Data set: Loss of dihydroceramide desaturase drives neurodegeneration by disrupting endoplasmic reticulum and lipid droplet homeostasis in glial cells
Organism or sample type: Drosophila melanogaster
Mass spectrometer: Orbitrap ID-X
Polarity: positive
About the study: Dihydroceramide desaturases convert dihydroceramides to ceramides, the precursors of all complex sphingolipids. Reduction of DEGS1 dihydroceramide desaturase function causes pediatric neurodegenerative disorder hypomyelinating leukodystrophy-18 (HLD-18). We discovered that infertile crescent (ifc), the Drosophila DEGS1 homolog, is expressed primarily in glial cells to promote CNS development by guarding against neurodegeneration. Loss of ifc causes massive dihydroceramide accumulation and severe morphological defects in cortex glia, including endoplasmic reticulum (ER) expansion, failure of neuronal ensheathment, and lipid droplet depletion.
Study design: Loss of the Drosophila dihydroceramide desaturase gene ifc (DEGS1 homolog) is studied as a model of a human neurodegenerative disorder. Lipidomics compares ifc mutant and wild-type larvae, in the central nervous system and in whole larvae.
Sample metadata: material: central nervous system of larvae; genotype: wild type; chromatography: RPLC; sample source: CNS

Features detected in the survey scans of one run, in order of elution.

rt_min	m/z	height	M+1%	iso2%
22.48	836.770	9.3e4	56	18
22.49	850.786	6.0e4	58	20
22.49	856.739	2.8e4	-	-
22.49	884.770	2.6e4	76	-
22.50	543.842	2.8e4	-	-
22.52	994.330	4.8e4	85	80
22.53	822.745	1.1e5	-	-
22.53	1022.342	2.8e4	71	64
22.53	813.637	3.0e4	-	-
22.54	1021.341	2.7e4	-	-
22.55	862.786	1.8e5	60	22
22.55	797.663	1.7e5	59	18
22.55	876.801	1.1e5	76	22
22.55	823.749	2.5e4	-	-
22.57	859.750	5.2e4	-	-
22.57	833.735	3.0e4	-	-
22.57	839.652	5.7e4	61	-
22.59	908.656	2.9e4	60	-
22.59	471.842	2.5e4	-	-
22.59	581.908	3.0e4	-	-
22.60	1061.291	2.6e4	-	-
22.62	1099.320	7.7e4	53	26
22.62	1060.292	5.4e4	-	-
22.66	473.265	4.8e4	-	-
22.66	537.881	2.6e4	-	-
22.69	865.668	1.1e5	50	18
22.70	885.765	1.1e5	53	20
22.70	225.207	1.3e5	-	-
22.70	208.181	5.5e4	-	-
22.70	251.223	2.9e4	-	-
22.72	934.672	5.0e4	-	-
22.72	226.191	2.9e4	-	-
22.73	808.738	3.4e4	-	-
22.73	223.192	2.9e4	-	-
22.73	908.749	7.0e4	90	31
22.73	780.708	4.3e4	50	-
22.74	911.781	1.0e5	55	18
22.74	880.718	9.8e4	60	21
22.75	891.684	1.0e5	72	-
22.77	927.818	4.2e4	-	-
22.77	835.758	3.5e4	-	-
22.77	960.687	3.3e4	74	-
22.77	878.720	2.4e4	-	-
22.77	834.754	4.1e4	-	-
22.78	806.723	5.4e4	59	-
22.79	253.239	1.1e5	17	-
22.80	937.797	2.9e4	-	-
22.81	966.848	1.4e5	64	26
22.81	901.726	1.2e5	65	23
22.81	980.864	8.9e4	70	29
22.81	923.781	7.5e4	-	-
22.81	321.129	3.5e4	-	-
22.82	833.742	4.0e4	-	-
22.84	832.739	5.8e4	-	-
22.85	728.659	7.0e4	53	-
22.85	700.627	5.3e4	56	-
22.85	860.770	5.1e4	-	-
22.85	770.706	3.5e4	-	-
22.86	1095.359	2.8e4	-	-
22.87	1068.348	4.3e4	98	84
22.87	1096.360	3.4e4	77	43
22.92	858.754	6.0e4	-	-
22.92	886.785	4.8e4	-	-
22.94	859.757	3.9e4	-	-
22.96	1174.339	7.4e4	52	21
22.96	1161.322	7.2e4	40	-
22.96	797.740	4.4e4	29	-
22.96	768.707	8.5e4	59	-
22.96	912.801	2.7e4	68	-
22.97	815.653	2.5e4	-	-
22.98	864.801	1.8e5	59	17
22.98	878.817	1.2e5	69	26
22.98	799.679	1.6e5	55	17
22.98	884.770	3.0e4	-	-
23.00	841.668	7.4e4	59	20
23.02	861.766	7.6e4	42	-
23.03	910.671	4.2e4	67	-
23.03	559.894	2.6e4	-	-
23.05	887.781	1.7e5	-	-
23.05	867.684	1.6e5	57	-
23.05	937.690	4.5e4	-	-
23.05	909.668	3.0e4	-	-
23.06	889.805	3.6e4	-	-
23.07	936.687	7.1e4	-	-
23.07	529.328	2.7e4	-	-
23.07	877.796	1.5e5	-	-
23.07	888.784	7.9e4	31	-
23.09	914.819	4.3e4	-	-
23.10	935.684	2.5e4	-	-
23.11	903.813	1.4e5	-	-
23.11	893.699	1.3e5	-	-
23.11	895.705	3.5e4	-	-
23.11	915.821	3.3e4	-	-
23.12	1142.367	2.8e4	-	-
23.12	810.754	3.7e4	-	-
23.12	912.801	2.5e4	-	-
23.13	913.797	1.5e5	47	16
23.13	962.703	5.7e4	-	-
23.14	894.703	9.0e4	-	-
23.14	929.834	7.5e4	-	-
